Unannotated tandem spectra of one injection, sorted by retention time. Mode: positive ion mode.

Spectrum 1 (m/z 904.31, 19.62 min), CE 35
{"peaks": {"351.04": 16, "530.71": 9, "574.19": 11, "589.43": 9, "592.45": 10, "618.95": 16, "638.27": 25, "707.30": 12, "722.56": 12, "741.84": 26, "791.83": 41, "846.43": 100, "871.45": 79, "888.95": 67}}

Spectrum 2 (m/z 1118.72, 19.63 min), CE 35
{"peaks": {"368.18": 24, "533.07": 60, "872.85": 54, "873.75": 100, "940.71": 12, "951.34": 22, "957.70": 47, "1008.54": 25, "1074.29": 44, "1098.91": 10}}

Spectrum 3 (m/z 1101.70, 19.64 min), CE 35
{"peaks": {"339.20": 6, "485.30": 20, "486.26": 10, "504.23": 8, "607.29": 7, "632.35": 6, "647.36": 38, "665.27": 100, "891.33": 6, "892.31": 6, "970.44": 5, "988.43": 6, "1043.31": 17, "1083.56": 28}}

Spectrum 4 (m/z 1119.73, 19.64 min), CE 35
{"peaks": {"511.47": 30, "610.30": 100, "753.92": 12, "769.52": 34, "907.28": 14, "988.22": 41}}

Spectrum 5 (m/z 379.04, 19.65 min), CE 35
{"peaks": {"309.99": 32, "310.96": 100}}

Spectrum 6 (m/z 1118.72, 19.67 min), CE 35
{"peaks": {"833.54": 100, "957.45": 53, "972.09": 49, "1061.63": 21, "1100.05": 47}}

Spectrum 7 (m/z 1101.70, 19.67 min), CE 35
{"peaks": {"339.15": 7, "391.21": 4, "485.29": 20, "486.33": 6, "504.31": 6, "598.27": 4, "607.20": 9, "647.32": 30, "665.27": 100, "891.43": 5, "892.46": 7, "970.53": 4, "1043.46": 19, "1083.54": 32}}

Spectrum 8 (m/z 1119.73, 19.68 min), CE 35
{"peaks": {"916.86": 100, "990.33": 95}}

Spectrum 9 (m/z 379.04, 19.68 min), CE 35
{"peaks": {"309.91": 31, "310.92": 100}}

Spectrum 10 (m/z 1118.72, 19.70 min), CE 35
{"peaks": {"454.45": 17, "486.34": 24, "535.75": 75, "639.10": 100, "654.50": 39, "753.11": 47, "1002.71": 51, "1098.50": 19}}

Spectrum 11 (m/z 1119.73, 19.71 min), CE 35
{"peaks": {"328.36": 63, "543.97": 29, "682.15": 100, "828.54": 65}}

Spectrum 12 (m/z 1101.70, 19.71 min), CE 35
{"peaks": {"339.14": 6, "391.27": 3, "485.24": 16, "486.22": 7, "504.04": 3, "607.29": 8, "632.32": 4, "647.26": 32, "665.33": 100, "891.42": 8, "892.45": 6, "970.37": 5, "1043.38": 21, "1083.50": 27}}

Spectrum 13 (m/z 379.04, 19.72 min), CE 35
{"peaks": {"310.00": 34, "310.97": 100}}

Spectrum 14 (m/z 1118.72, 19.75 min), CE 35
{"peaks": {"486.57": 31, "663.49": 17, "821.25": 76, "1071.20": 100, "1074.14": 26, "1081.19": 40}}

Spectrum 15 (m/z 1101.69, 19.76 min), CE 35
{"peaks": {"339.21": 8, "485.35": 23, "486.38": 9, "504.45": 6, "607.32": 10, "647.39": 33, "664.70": 10, "665.34": 100, "891.39": 8, "892.36": 8, "970.48": 7, "988.39": 5, "1043.40": 22, "1083.58": 28}}

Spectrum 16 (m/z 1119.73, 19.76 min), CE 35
{"peaks": {"896.16": 100, "1077.75": 89, "1087.47": 50}}

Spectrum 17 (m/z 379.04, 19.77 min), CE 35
{"peaks": {"310.01": 31, "311.02": 100}}

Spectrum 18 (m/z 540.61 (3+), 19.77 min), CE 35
{"peaks": {"184.18": 18, "359.89": 21, "450.05": 20, "471.65": 52, "480.41": 22, "484.93": 35, "495.31": 28, "497.87": 40, "506.31": 24, "509.50": 32, "522.09": 100, "604.84": 18, "736.40": 98, "770.65": 34}}

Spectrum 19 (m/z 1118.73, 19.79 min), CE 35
{"peaks": {"1010.41": 26, "1063.64": 38, "1074.69": 31, "1086.86": 100}}

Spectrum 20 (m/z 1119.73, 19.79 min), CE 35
{"peaks": {"361.07": 14, "491.08": 12, "658.27": 38, "736.48": 47, "883.62": 44, "896.34": 8, "915.51": 8, "939.18": 43, "1075.83": 28, "1076.91": 29, "1095.78": 100}}

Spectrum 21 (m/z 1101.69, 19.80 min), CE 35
{"peaks": {"339.26": 6, "485.24": 19, "486.30": 8, "514.20": 4, "536.22": 4, "607.42": 8, "647.24": 29, "665.33": 100, "745.37": 4, "891.40": 8, "892.38": 6, "970.36": 5, "1043.44": 23, "1083.50": 24}}

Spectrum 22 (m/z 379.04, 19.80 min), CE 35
{"peaks": {"310.07": 42, "310.96": 100}}

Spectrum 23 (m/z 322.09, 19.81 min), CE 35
{"peaks": {"146.06": 100, "258.16": 2, "276.15": 11, "286.18": 7, "304.03": 22}}

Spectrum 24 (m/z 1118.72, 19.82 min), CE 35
{"peaks": {"344.20": 100, "520.02": 68, "650.49": 76, "1005.72": 62, "1082.18": 28, "1092.02": 55}}

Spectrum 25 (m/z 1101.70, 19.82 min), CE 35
{"peaks": {"339.21": 5, "485.35": 22, "486.39": 7, "607.28": 10, "632.28": 4, "647.24": 29, "665.25": 100, "891.37": 7, "892.44": 5, "970.39": 6, "988.56": 4, "1043.40": 17, "1073.49": 3, "1083.64": 33}}

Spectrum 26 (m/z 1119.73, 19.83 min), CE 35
{"peaks": {"584.21": 86, "688.38": 31, "822.87": 100, "896.28": 70, "1032.63": 45, "1078.99": 89}}

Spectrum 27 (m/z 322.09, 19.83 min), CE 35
{"peaks": {"146.09": 100, "258.07": 2, "276.05": 11, "286.11": 6, "304.09": 22}}

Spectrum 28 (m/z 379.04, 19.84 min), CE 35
{"peaks": {"310.05": 36, "310.96": 100}}

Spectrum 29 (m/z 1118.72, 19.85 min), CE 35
{"peaks": {"713.51": 32, "747.96": 72, "795.52": 17, "907.97": 100, "909.31": 73}}

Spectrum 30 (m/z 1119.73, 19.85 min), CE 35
{"peaks": {"581.70": 19, "667.52": 12, "926.08": 28, "988.09": 40, "1028.98": 39, "1079.04": 100, "1091.47": 43}}

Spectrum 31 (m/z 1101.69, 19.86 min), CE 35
{"peaks": {"339.30": 5, "485.34": 17, "486.33": 8, "504.31": 5, "607.29": 9, "647.31": 27, "665.27": 100, "745.38": 4, "891.35": 6, "892.39": 4, "970.38": 4, "988.62": 5, "1043.39": 17, "1083.52": 26}}

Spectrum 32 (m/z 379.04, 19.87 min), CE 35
{"peaks": {"310.11": 40, "311.04": 100}}

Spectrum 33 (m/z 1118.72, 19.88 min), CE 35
{"peaks": {"340.06": 66, "942.32": 16, "958.62": 29, "986.23": 58, "1064.12": 100, "1091.57": 49}}

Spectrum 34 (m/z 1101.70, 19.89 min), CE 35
{"peaks": {"339.24": 7, "485.26": 21, "486.26": 9, "504.29": 6, "514.33": 4, "607.33": 10, "632.31": 4, "647.36": 28, "665.23": 100, "891.42": 7, "892.39": 4, "970.52": 5, "1043.38": 21, "1083.62": 33}}

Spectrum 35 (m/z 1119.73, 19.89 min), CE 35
{"peaks": {"394.31": 25, "428.96": 100, "548.40": 72, "661.23": 67, "875.99": 59, "948.79": 85, "1008.78": 43}}

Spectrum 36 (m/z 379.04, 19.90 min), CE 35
{"peaks": {"309.99": 33, "310.96": 100}}

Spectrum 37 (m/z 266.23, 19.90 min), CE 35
{"peaks": {"86.20": 11, "104.10": 6, "138.19": 3, "163.10": 5, "165.97": 15, "167.06": 6, "173.99": 11, "202.09": 61, "223.11": 4, "238.06": 100, "248.14": 6, "249.01": 18, "250.33": 7, "251.06": 27}}

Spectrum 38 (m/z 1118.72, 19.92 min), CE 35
{"peaks": {"607.44": 46, "900.42": 65, "955.80": 100, "1062.89": 61, "1074.40": 70, "1100.67": 35}}

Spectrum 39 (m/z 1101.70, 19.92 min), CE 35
{"peaks": {"339.21": 4, "391.24": 4, "485.30": 16, "486.34": 7, "607.33": 8, "632.37": 3, "647.26": 25, "665.23": 100, "891.43": 7, "892.33": 4, "970.48": 5, "988.36": 3, "1043.53": 16, "1083.54": 27}}

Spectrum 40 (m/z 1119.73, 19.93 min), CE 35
{"peaks": {"432.34": 15, "445.99": 12, "653.79": 20, "820.18": 74, "1004.30": 22, "1023.30": 30, "1031.79": 11, "1101.38": 100}}

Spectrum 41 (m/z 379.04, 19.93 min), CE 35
{"peaks": {"310.05": 42, "310.96": 100}}

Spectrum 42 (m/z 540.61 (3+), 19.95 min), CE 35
{"peaks": {"341.43": 28, "375.43": 22, "378.39": 20, "393.24": 53, "412.31": 24, "476.36": 40, "484.82": 100, "504.39": 23, "511.35": 37, "512.59": 27, "522.45": 29, "555.57": 40, "680.00": 39, "736.48": 66}}

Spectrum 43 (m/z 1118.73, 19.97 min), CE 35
{"peaks": {"609.66": 68, "759.97": 100, "764.40": 21, "821.79": 57, "905.40": 44, "1055.71": 19, "1064.98": 38}}

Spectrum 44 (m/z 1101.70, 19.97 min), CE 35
{"peaks": {"339.15": 4, "485.20": 19, "486.18": 8, "504.21": 5, "607.22": 8, "647.22": 29, "665.25": 100, "745.42": 4, "859.33": 4, "891.42": 10, "892.32": 3, "970.47": 6, "1043.40": 22, "1083.62": 28}}

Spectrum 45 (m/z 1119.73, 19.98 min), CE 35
{"peaks": {"535.22": 89, "608.24": 69, "854.47": 98, "866.66": 100, "872.47": 86, "895.34": 31}}

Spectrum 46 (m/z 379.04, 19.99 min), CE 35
{"peaks": {"309.99": 32, "310.97": 100}}

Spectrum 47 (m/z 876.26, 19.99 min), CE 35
{"peaks": {"276.93": 2, "291.19": 3, "351.11": 15, "369.11": 65, "530.95": 100, "651.97": 10}}

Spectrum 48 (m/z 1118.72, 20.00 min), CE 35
{"peaks": {"550.79": 33, "610.30": 75, "866.30": 51, "904.78": 23, "969.54": 25, "1085.57": 50, "1086.74": 100, "1100.90": 76}}

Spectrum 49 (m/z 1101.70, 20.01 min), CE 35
{"peaks": {"339.28": 6, "485.18": 13, "486.22": 9, "504.21": 3, "514.35": 4, "607.27": 11, "647.32": 30, "665.30": 100, "891.49": 8, "892.32": 5, "970.20": 4, "988.35": 4, "1043.43": 19, "1083.65": 26}}

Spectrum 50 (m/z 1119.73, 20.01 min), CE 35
{"peaks": {"369.41": 8, "610.03": 32, "624.60": 4, "925.37": 33, "986.81": 12, "1068.75": 100}}

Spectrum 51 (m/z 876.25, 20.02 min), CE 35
{"peaks": {"291.19": 4, "351.09": 23, "369.02": 73, "530.97": 100, "651.97": 14, "713.47": 4, "755.04": 2}}

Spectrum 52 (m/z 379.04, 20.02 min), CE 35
{"peaks": {"309.98": 30, "310.99": 100}}

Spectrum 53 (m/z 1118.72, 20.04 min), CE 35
{"peaks": {"569.32": 35, "956.65": 12, "986.59": 100}}

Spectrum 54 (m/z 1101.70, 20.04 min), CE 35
{"peaks": {"339.11": 6, "485.26": 20, "486.24": 8, "598.33": 4, "607.30": 12, "647.23": 33, "665.27": 100, "891.44": 6, "892.43": 7, "970.47": 5, "988.47": 3, "1043.39": 18, "1073.62": 3, "1083.69": 25}}

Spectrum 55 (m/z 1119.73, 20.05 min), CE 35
{"peaks": {"550.13": 47, "609.43": 100, "661.52": 32, "849.50": 36, "890.53": 34, "957.46": 89, "1074.47": 57}}

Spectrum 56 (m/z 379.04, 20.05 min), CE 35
{"peaks": {"310.04": 39, "310.95": 100}}

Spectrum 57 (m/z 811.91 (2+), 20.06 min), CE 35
{"peaks": {"666.54": 13, "680.18": 45, "680.98": 40, "723.10": 20, "736.72": 100, "737.41": 71, "738.04": 17, "788.60": 30, "793.71": 12, "794.37": 9, "802.18": 9, "1164.74": 12, "1165.63": 18, "1166.57": 10}}

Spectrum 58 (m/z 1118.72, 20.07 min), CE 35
{"peaks": {"591.20": 25, "800.89": 45, "918.41": 25, "1073.78": 100, "1091.79": 49}}

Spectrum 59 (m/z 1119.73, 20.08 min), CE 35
{"peaks": {"764.04": 90, "805.46": 35, "824.06": 27, "914.40": 100, "957.08": 81, "957.68": 72, "987.78": 63, "1053.58": 36}}

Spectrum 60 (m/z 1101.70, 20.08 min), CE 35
{"peaks": {"339.09": 4, "485.31": 16, "486.30": 8, "504.31": 3, "607.25": 10, "647.27": 26, "665.24": 100, "891.33": 7, "892.39": 6, "970.37": 4, "988.46": 5, "1043.32": 18, "1073.47": 4, "1083.51": 24}}

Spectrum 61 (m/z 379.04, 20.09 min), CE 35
{"peaks": {"309.96": 31, "311.05": 100}}

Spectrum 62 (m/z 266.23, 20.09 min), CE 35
{"peaks": {"138.06": 5, "166.08": 12, "167.18": 10, "174.23": 7, "202.07": 62, "210.08": 4, "223.09": 4, "224.80": 6, "238.05": 100, "239.05": 4, "248.10": 7, "249.03": 4, "250.07": 9, "250.96": 19}}

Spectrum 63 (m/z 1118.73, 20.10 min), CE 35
{"peaks": {"687.05": 60, "727.63": 13, "794.18": 26, "865.84": 21, "956.22": 100, "973.32": 33, "1060.39": 26, "1100.19": 32}}

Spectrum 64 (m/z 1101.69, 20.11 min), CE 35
{"peaks": {"339.27": 6, "485.28": 19, "486.28": 9, "504.25": 5, "607.31": 13, "647.28": 35, "665.34": 100, "745.27": 4, "891.33": 5, "892.35": 9, "970.53": 6, "1043.38": 19, "1073.36": 3, "1083.55": 32}}

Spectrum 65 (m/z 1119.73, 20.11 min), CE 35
{"peaks": {"686.29": 61, "794.87": 31, "812.11": 13, "820.14": 37, "894.98": 24, "957.17": 14, "958.48": 20, "1076.10": 100, "1087.51": 74}}

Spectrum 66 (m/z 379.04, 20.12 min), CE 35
{"peaks": {"309.98": 34, "310.96": 100}}

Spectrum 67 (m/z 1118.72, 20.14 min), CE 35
{"peaks": {"500.41": 35, "597.05": 30, "648.51": 32, "894.07": 51, "956.60": 32, "957.38": 75, "1026.08": 100, "1100.41": 30}}

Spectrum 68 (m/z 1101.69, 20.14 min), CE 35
{"peaks": {"339.30": 4, "485.24": 14, "486.24": 10, "598.25": 4, "607.31": 11, "632.29": 4, "647.24": 30, "665.37": 100, "891.48": 5, "892.44": 7, "970.53": 4, "988.44": 4, "1043.37": 24, "1083.52": 36}}

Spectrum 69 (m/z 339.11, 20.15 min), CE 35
{"peaks": {"119.13": 3, "147.06": 100}}

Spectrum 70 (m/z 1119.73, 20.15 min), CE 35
{"peaks": {"762.71": 9, "776.70": 85, "811.90": 100, "825.56": 11, "932.32": 42, "957.48": 28, "989.34": 29, "1033.06": 46, "1092.72": 42}}

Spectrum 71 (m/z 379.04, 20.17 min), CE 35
{"peaks": {"310.12": 36, "311.03": 100}}

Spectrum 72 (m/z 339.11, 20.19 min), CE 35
{"peaks": {"119.14": 3, "147.06": 100}}

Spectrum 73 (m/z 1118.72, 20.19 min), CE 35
{"peaks": {"422.31": 21, "894.27": 24, "906.63": 30, "920.41": 100, "1082.34": 10, "1100.41": 19}}

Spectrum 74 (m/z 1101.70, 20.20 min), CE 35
{"peaks": {"339.18": 5, "391.38": 4, "485.31": 15, "486.25": 8, "607.29": 7, "632.28": 5, "646.71": 5, "647.33": 26, "665.23": 100, "891.64": 6, "892.41": 6, "970.40": 5, "1043.36": 19, "1083.52": 25}}

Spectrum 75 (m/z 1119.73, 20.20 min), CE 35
{"peaks": {"764.96": 100, "781.16": 18, "801.55": 24, "863.42": 91, "1009.53": 88, "1055.32": 76}}

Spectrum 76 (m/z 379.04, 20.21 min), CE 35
{"peaks": {"309.99": 32, "310.99": 100}}

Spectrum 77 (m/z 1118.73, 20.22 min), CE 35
{"peaks": {"668.03": 23, "794.66": 21, "892.34": 100, "956.82": 5}}

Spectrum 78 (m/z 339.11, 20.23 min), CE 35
{"peaks": {"119.18": 3, "147.07": 100}}

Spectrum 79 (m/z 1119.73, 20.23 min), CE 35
{"peaks": {"364.40": 20, "405.42": 13, "738.42": 59, "771.05": 15, "911.97": 28, "1058.23": 100, "1101.13": 13}}

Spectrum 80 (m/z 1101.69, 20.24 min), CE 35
{"peaks": {"339.28": 5, "485.33": 18, "486.16": 8, "504.11": 4, "598.39": 4, "607.30": 10, "647.25": 27, "665.27": 100, "891.36": 6, "892.40": 5, "970.54": 5, "988.40": 5, "1043.39": 19, "1083.50": 32}}

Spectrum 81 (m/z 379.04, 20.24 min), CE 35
{"peaks": {"310.02": 33, "310.99": 100}}

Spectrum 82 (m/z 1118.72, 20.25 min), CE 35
{"peaks": {"512.31": 23, "578.57": 31, "794.15": 33, "894.22": 41, "950.54": 53, "1082.04": 60, "1100.25": 100, "1101.05": 9}}

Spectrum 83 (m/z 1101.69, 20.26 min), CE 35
{"peaks": {"485.30": 17, "486.30": 7, "504.22": 6, "598.27": 4, "607.24": 9, "632.29": 4, "647.34": 30, "665.23": 100, "891.39": 5, "892.42": 7, "970.54": 5, "988.47": 5, "1043.35": 20, "1083.53": 27}}

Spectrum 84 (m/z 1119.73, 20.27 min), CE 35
{"peaks": {"939.67": 77, "1008.83": 16, "1092.06": 100}}

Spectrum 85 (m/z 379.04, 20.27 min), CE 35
{"peaks": {"309.99": 27, "311.00": 100}}

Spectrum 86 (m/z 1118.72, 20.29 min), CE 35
{"peaks": {"519.10": 87, "610.22": 31, "938.23": 47, "1020.40": 33, "1092.00": 100}}

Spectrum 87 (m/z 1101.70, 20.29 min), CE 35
{"peaks": {"339.24": 5, "485.25": 15, "486.23": 7, "504.31": 4, "607.33": 12, "632.26": 4, "647.31": 29, "665.24": 100, "891.35": 7, "892.25": 4, "970.44": 4, "988.38": 5, "1043.44": 20, "1083.52": 28}}

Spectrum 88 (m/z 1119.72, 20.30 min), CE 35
{"peaks": {"406.16": 39, "576.94": 18, "602.50": 29, "740.19": 15, "776.68": 44, "877.55": 24, "891.76": 26, "927.00": 25, "1013.72": 42, "1051.41": 18, "1101.11": 100}}

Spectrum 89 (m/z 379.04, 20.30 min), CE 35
{"peaks": {"310.02": 32, "310.99": 100}}

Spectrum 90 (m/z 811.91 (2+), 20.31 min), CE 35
{"peaks": {"666.21": 7, "680.24": 32, "681.09": 15, "722.84": 8, "723.64": 7, "737.00": 100, "737.94": 9, "788.37": 10, "789.03": 9, "793.67": 9, "1066.51": 6, "1164.65": 6, "1165.59": 13, "1166.62": 6}}

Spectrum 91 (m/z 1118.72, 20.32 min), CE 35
{"peaks": {"563.23": 56, "572.45": 75, "666.09": 44, "820.95": 100, "881.07": 68, "894.70": 66, "983.78": 10, "1003.35": 57}}
